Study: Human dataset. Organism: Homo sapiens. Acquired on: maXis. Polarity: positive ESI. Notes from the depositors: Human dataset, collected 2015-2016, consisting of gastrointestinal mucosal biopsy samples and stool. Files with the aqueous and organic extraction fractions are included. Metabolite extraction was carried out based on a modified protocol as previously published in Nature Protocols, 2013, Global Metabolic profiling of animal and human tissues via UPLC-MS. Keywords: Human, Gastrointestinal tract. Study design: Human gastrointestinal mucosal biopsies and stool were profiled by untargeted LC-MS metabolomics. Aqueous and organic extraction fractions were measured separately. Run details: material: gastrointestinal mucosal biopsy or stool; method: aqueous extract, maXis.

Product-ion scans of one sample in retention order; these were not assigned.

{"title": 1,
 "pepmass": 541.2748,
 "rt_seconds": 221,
 "masses": [104.057, 110.073, 120.083, 132.104, 136.078, 166.063, 181.112, 186.089, 192.080, 203.142, 209.107, 212.108, 237.139, 238.127, 308.178, 351.207, 423.214, 467.197, 520.227, 538.237, 539.242, 541.275],
 "heights": [0.12, 0.55, 0.13, 0.27, 0.19, 0.21, 0.27, 0.15, 0.16, 0.18, 1.00, 0.30, 0.12, 0.19, 0.16, 0.15, 0.13, 0.17, 0.11, 0.50, 0.18, 0.22]}

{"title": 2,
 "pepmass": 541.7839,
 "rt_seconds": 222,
 "masses": [110.078, 116.078, 132.110, 166.070, 167.090, 181.117, 186.099, 192.089, 209.116, 209.149, 210.116, 212.116, 237.145, 238.133, 239.137, 284.142, 308.190, 330.152, 423.223, 467.217, 538.257, 539.259],
 "heights": [0.50, 0.14, 0.15, 0.20, 0.13, 0.23, 0.13, 0.22, 1.00, 0.18, 0.18, 0.32, 0.13, 0.27, 0.14, 0.15, 0.37, 0.16, 0.15, 0.13, 0.48, 0.16]}

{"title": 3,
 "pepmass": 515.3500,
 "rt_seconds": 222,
 "masses": [129.111, 136.085, 144.088, 152.077, 169.106, 171.123, 172.081, 186.135, 187.137, 214.130, 225.171, 226.133, 231.185, 240.151, 257.176, 271.157, 285.173, 286.177, 339.225, 340.231, 356.251, 384.248],
 "heights": [0.12, 0.13, 0.08, 0.08, 0.10, 0.36, 0.27, 0.33, 0.09, 0.09, 0.08, 0.24, 0.09, 0.07, 0.11, 0.15, 1.00, 0.22, 0.16, 0.09, 0.35, 0.16]}

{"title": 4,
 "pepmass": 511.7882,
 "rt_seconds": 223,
 "masses": [110.078, 115.096, 116.077, 129.109, 136.083, 159.102, 169.108, 171.124, 172.082, 175.130, 186.135, 213.168, 226.134, 243.158, 285.174, 287.153, 304.180, 339.220, 356.250, 357.232, 384.247, 488.315],
 "heights": [0.33, 0.15, 0.16, 0.41, 0.49, 0.68, 0.15, 0.35, 0.15, 0.25, 0.42, 0.20, 0.23, 0.26, 1.00, 0.18, 0.28, 0.28, 0.51, 0.17, 0.20, 0.16]}

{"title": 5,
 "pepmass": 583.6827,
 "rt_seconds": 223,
 "masses": [110.078, 112.097, 120.088, 129.109, 136.084, 166.096, 169.144, 175.097, 181.118, 200.082, 203.079, 209.113, 221.107, 246.091, 251.165, 263.116, 280.145, 425.248, 453.235, 479.298, 524.277, 558.051],
 "heights": [1.00, 0.31, 0.77, 0.24, 0.25, 0.43, 0.30, 0.37, 0.29, 0.53, 0.26, 0.35, 0.26, 0.40, 0.38, 0.34, 0.27, 0.33, 0.28, 0.28, 0.28, 0.24]}

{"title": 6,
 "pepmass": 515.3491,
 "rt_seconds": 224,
 "masses": [129.107, 141.110, 143.127, 155.054, 169.107, 171.122, 172.082, 172.124, 185.175, 186.135, 214.131, 226.132, 231.186, 243.159, 257.173, 271.157, 285.172, 286.175, 339.220, 356.250, 357.249, 384.246],
 "heights": [0.06, 0.08, 0.12, 0.08, 0.14, 0.39, 0.30, 0.07, 0.06, 0.52, 0.12, 0.16, 0.09, 0.09, 0.08, 0.13, 1.00, 0.18, 0.25, 0.26, 0.08, 0.16]}

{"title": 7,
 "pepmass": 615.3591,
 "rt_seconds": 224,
 "masses": [110.078, 129.109, 136.085, 141.110, 157.106, 159.100, 182.092, 185.103, 185.175, 186.134, 201.135, 209.116, 213.172, 214.174, 216.110, 238.133, 244.144, 266.140, 284.141, 293.129, 394.207, 576.271],
 "heights": [0.14, 0.74, 0.14, 0.21, 0.32, 0.26, 0.16, 0.26, 1.00, 0.15, 0.16, 0.29, 0.57, 0.14, 0.19, 0.15, 0.21, 0.26, 0.22, 0.18, 0.14, 0.16]}

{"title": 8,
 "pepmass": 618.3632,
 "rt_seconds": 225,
 "masses": [110.077, 129.109, 136.083, 141.111, 157.107, 159.100, 182.091, 185.103, 185.175, 186.134, 186.178, 209.115, 213.172, 216.112, 266.140, 284.142, 331.971, 393.994, 476.021, 478.017, 540.037, 558.049],
 "heights": [0.20, 0.69, 0.16, 0.18, 0.22, 0.26, 0.20, 0.19, 1.00, 0.14, 0.14, 0.18, 0.46, 0.17, 0.17, 0.16, 0.14, 0.23, 0.17, 0.34, 0.84, 0.22]}

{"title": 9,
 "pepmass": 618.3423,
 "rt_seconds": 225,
 "masses": [110.073, 129.105, 136.078, 157.100, 159.094, 182.085, 185.095, 185.168, 186.171, 209.106, 213.164, 216.104, 266.131, 284.130, 393.977, 412.230, 415.981, 455.997, 476.003, 477.998, 540.016, 558.027],
 "heights": [0.28, 0.86, 0.18, 0.25, 0.32, 0.23, 0.24, 1.00, 0.17, 0.24, 0.68, 0.21, 0.24, 0.19, 0.19, 0.17, 0.16, 0.23, 0.29, 0.33, 0.88, 0.22]}

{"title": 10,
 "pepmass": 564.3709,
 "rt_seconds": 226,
 "masses": [129.108, 133.089, 134.091, 136.077, 147.081, 159.093, 175.099, 175.123, 177.116, 178.119, 185.093, 221.143, 225.102, 265.175, 272.171, 283.177, 289.128, 309.196, 353.228, 459.290, 547.343, 548.345],
 "heights": [0.09, 1.00, 0.10, 0.07, 0.10, 0.10, 0.06, 0.06, 0.45, 0.09, 0.09, 0.28, 0.08, 0.09, 0.06, 0.07, 0.06, 0.08, 0.14, 0.06, 0.18, 0.10]}

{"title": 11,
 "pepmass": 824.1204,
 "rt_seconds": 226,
 "masses": [113.111, 129.105, 130.107, 159.092, 185.095, 185.167, 213.163, 226.122, 256.130, 284.124, 300.195, 301.206, 315.172, 370.173, 577.270, 592.818, 723.371, 726.395, 753.063, 803.390, 817.787, 824.117],
 "heights": [0.17, 0.66, 0.19, 0.18, 0.16, 1.00, 0.85, 0.21, 0.19, 0.20, 0.29, 0.15, 0.20, 0.17, 0.24, 0.15, 0.16, 0.19, 0.20, 0.16, 0.21, 0.18]}

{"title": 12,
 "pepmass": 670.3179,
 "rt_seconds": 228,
 "masses": [110.071, 177.087, 184.109, 201.124, 209.140, 212.102, 213.105, 237.133, 238.116, 283.140, 308.171, 407.236, 433.197, 490.218, 490.719, 522.263, 525.739, 526.239, 538.219, 598.228, 637.291, 638.298],
 "heights": [0.45, 1.00, 0.18, 0.18, 0.19, 0.87, 0.18, 0.22, 0.24, 0.37, 1.00, 0.29, 0.22, 0.30, 0.19, 0.20, 0.36, 0.27, 0.17, 0.20, 0.75, 0.18]}

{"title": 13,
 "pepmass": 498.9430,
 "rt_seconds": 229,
 "masses": [110.070, 129.102, 132.101, 145.097, 159.074, 164.117, 166.061, 199.107, 203.138, 209.138, 220.108, 223.154, 227.102, 237.134, 238.135, 251.150, 258.144, 290.161, 350.218, 352.197, 356.145, 451.266],
 "heights": [0.48, 0.14, 0.33, 0.09, 0.09, 0.09, 0.54, 0.16, 0.14, 0.33, 0.38, 0.14, 0.17, 1.00, 0.18, 0.14, 0.10, 0.09, 0.41, 0.13, 0.16, 0.26]}

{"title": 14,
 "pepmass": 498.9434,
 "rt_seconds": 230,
 "masses": [110.070, 129.101, 132.101, 145.096, 164.118, 166.060, 167.117, 199.107, 203.138, 209.139, 220.108, 223.154, 227.102, 237.134, 238.139, 240.134, 251.150, 350.218, 352.196, 356.145, 380.192, 451.265],
 "heights": [0.41, 0.26, 0.36, 0.12, 0.12, 0.69, 0.15, 0.14, 0.18, 0.26, 0.35, 0.16, 0.21, 1.00, 0.10, 0.13, 0.16, 0.29, 0.11, 0.15, 0.10, 0.18]}

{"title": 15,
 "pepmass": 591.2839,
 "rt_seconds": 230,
 "masses": [110.071, 132.101, 138.065, 167.080, 184.105, 203.137, 209.103, 209.140, 212.102, 237.132, 238.118, 283.139, 308.171, 309.174, 351.204, 352.159, 397.206, 407.240, 414.235, 467.188, 522.267, 538.222],
 "heights": [0.50, 0.28, 0.12, 0.24, 0.14, 0.24, 0.22, 0.23, 0.78, 0.28, 0.39, 0.17, 1.00, 0.34, 0.26, 0.15, 0.24, 0.26, 0.14, 0.38, 0.13, 0.15]}

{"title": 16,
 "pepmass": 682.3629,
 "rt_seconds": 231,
 "masses": [110.070, 120.080, 122.072, 129.101, 138.066, 156.076, 169.098, 223.154, 251.147, 252.146, 255.144, 262.130, 280.140, 281.143, 298.138, 365.226, 393.223, 423.236, 424.236, 529.252, 546.256, 680.856],
 "heights": [0.54, 0.07, 0.07, 0.09, 0.10, 0.53, 0.11, 0.14, 0.18, 0.07, 0.19, 0.09, 1.00, 0.16, 0.12, 0.08, 0.29, 0.17, 0.08, 0.06, 0.09, 0.10]}

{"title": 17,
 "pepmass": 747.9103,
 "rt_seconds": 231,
 "masses": [120.080, 129.103, 166.060, 173.093, 183.155, 209.139, 219.158, 220.105, 227.098, 237.134, 238.135, 258.104, 296.182, 350.219, 351.228, 451.266, 484.241, 511.756, 622.021, 645.351, 698.396, 747.908],
 "heights": [0.11, 0.17, 0.13, 0.14, 0.12, 0.17, 0.11, 0.37, 0.16, 1.00, 0.23, 0.13, 0.14, 0.40, 0.17, 0.41, 0.11, 0.11, 0.11, 0.11, 0.14, 0.17]}

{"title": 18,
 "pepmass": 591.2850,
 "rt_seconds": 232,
 "masses": [110.071, 132.101, 138.065, 184.107, 203.138, 209.103, 209.139, 212.102, 237.134, 238.118, 283.139, 290.160, 308.171, 309.175, 351.202, 352.160, 397.207, 407.239, 414.234, 467.187, 522.264, 538.225],
 "heights": [0.42, 0.22, 0.08, 0.11, 0.18, 0.18, 0.18, 0.55, 0.16, 0.35, 0.12, 0.10, 1.00, 0.19, 0.13, 0.08, 0.18, 0.16, 0.09, 0.27, 0.09, 0.10]}

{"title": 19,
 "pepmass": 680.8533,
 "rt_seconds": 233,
 "masses": [110.070, 129.102, 136.077, 141.103, 143.082, 156.077, 157.078, 169.095, 201.123, 223.153, 236.145, 251.145, 262.131, 280.141, 298.138, 326.185, 365.226, 393.227, 423.237, 528.240, 622.022, 680.854],
 "heights": [0.85, 0.50, 0.26, 0.25, 0.22, 0.55, 0.22, 0.22, 0.19, 0.21, 0.16, 0.17, 0.17, 1.00, 0.18, 0.16, 0.23, 0.16, 0.24, 0.29, 0.48, 0.35]}

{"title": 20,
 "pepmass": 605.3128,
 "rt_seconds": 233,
 "masses": [110.071, 131.081, 132.101, 157.061, 159.076, 173.128, 175.070, 185.129, 201.122, 203.065, 227.138, 247.128, 272.161, 273.164, 298.138, 316.149, 334.159, 359.191, 447.245, 456.209, 474.219, 475.222],
 "heights": [0.22, 0.51, 0.24, 0.25, 1.00, 0.21, 0.49, 0.18, 0.51, 0.77, 0.19, 0.53, 0.75, 0.21, 0.36, 0.46, 0.39, 0.23, 0.17, 0.21, 0.18, 0.18]}

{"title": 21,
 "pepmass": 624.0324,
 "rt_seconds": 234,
 "masses": [393.969, 413.975, 415.970, 455.985, 475.993, 477.989, 540.005, 558.015, 622.029, 624.033],
 "heights": [0.03, 0.02, 0.02, 0.02, 0.03, 0.04, 0.14, 0.03, 1.00, 0.02]}

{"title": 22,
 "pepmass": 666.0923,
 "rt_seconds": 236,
 "masses": [120.081, 129.102, 171.114, 187.073, 189.125, 207.112, 213.088, 226.154, 235.107, 249.121, 260.086, 277.114, 284.125, 285.119, 364.154, 392.183, 469.291, 472.276, 477.975, 540.010, 622.027, 623.036],
 "heights": [0.68, 0.19, 0.11, 0.12, 0.13, 0.31, 0.18, 0.14, 0.14, 0.21, 0.10, 0.40, 0.30, 0.20, 0.12, 0.13, 0.15, 0.13, 0.10, 0.15, 1.00, 0.16]}

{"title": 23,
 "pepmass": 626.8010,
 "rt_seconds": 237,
 "masses": [110.073, 120.080, 129.100, 141.103, 157.135, 169.094, 209.103, 212.103, 223.153, 244.134, 252.144, 262.137, 280.140, 298.141, 393.221, 467.187, 541.013, 542.018, 560.011, 623.031, 624.032, 625.038],
 "heights": [0.25, 0.25, 0.31, 0.13, 0.11, 0.16, 0.11, 0.22, 0.11, 0.11, 0.10, 0.14, 0.24, 0.11, 0.12, 0.10, 0.12, 0.13, 0.11, 0.26, 1.00, 0.24]}

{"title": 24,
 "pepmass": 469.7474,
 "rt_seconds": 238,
 "masses": [110.071, 120.080, 129.100, 136.082, 138.063, 141.101, 147.112, 169.098, 176.106, 181.106, 183.112, 184.107, 209.100, 237.136, 249.120, 251.147, 262.136, 280.139, 281.139, 308.173, 322.179, 393.224],
 "heights": [0.72, 0.67, 0.15, 0.15, 0.17, 0.23, 0.26, 0.32, 0.20, 0.33, 0.25, 0.17, 0.21, 0.15, 0.34, 0.17, 0.24, 1.00, 0.20, 0.16, 0.18, 0.23]}

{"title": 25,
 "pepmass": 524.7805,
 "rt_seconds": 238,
 "masses": [110.075, 120.081, 129.101, 130.063, 136.075, 137.081, 158.091, 159.091, 171.148, 175.120, 199.141, 200.145, 226.116, 230.116, 235.115, 256.142, 284.135, 285.141, 303.174, 344.179, 344.683, 404.222],
 "heights": [0.09, 0.11, 0.18, 0.08, 1.00, 0.14, 0.08, 0.29, 0.47, 0.12, 0.30, 0.18, 0.11, 0.09, 0.13, 0.16, 0.13, 0.10, 0.14, 0.16, 0.12, 0.15]}

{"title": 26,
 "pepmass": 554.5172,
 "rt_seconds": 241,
 "masses": [110.071, 120.079, 126.089, 129.101, 130.049, 147.075, 155.080, 167.118, 169.134, 171.112, 172.111, 173.072, 177.031, 181.132, 186.123, 199.071, 231.043, 247.128, 257.135, 275.123, 285.134, 463.732],
 "heights": [0.55, 0.48, 0.19, 0.21, 1.00, 0.62, 0.12, 0.14, 0.12, 0.12, 0.17, 0.20, 0.36, 0.13, 0.15, 0.19, 0.23, 0.15, 0.16, 0.13, 0.17, 0.14]}

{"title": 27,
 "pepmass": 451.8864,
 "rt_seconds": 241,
 "masses": [110.070, 120.080, 129.101, 130.085, 136.074, 162.101, 166.059, 171.111, 175.109, 181.096, 199.107, 207.122, 217.108, 235.118, 236.121, 237.123, 257.140, 281.115, 285.132, 331.204, 382.184, 418.169],
 "heights": [0.87, 1.00, 0.71, 0.18, 0.45, 0.19, 0.28, 0.20, 0.13, 0.15, 0.20, 0.30, 0.16, 0.67, 0.18, 0.18, 0.19, 0.13, 0.20, 0.13, 0.19, 0.32]}

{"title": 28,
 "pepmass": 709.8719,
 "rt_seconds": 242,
 "masses": [110.071, 120.078, 129.101, 130.054, 185.093, 199.148, 207.110, 216.137, 240.134, 251.150, 326.169, 328.151, 332.182, 345.149, 433.735, 456.208, 494.235, 494.267, 543.779, 569.258, 664.272, 685.359],
 "heights": [0.22, 0.28, 1.00, 0.28, 0.43, 0.26, 0.23, 0.23, 0.29, 0.41, 0.31, 0.31, 0.24, 0.23, 0.34, 0.21, 0.23, 0.23, 0.38, 0.23, 0.26, 0.22]}

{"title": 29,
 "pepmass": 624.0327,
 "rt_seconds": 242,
 "masses": [393.970, 413.975, 455.986, 475.992, 477.988, 540.005, 558.016, 622.029, 624.034],
 "heights": [0.04, 0.03, 0.03, 0.02, 0.05, 0.12, 0.04, 1.00, 0.02]}

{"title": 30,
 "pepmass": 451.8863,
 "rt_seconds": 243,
 "masses": [110.071, 120.080, 129.101, 130.084, 136.075, 166.058, 167.063, 171.115, 181.099, 186.125, 195.112, 207.122, 235.119, 236.122, 237.125, 251.154, 283.150, 285.136, 296.157, 396.220, 406.219, 418.172],
 "heights": [0.46, 1.00, 0.75, 0.32, 0.60, 0.33, 0.20, 0.15, 0.21, 0.20, 0.17, 0.37, 0.68, 0.24, 0.27, 0.15, 0.17, 0.23, 0.14, 0.15, 0.17, 0.17]}
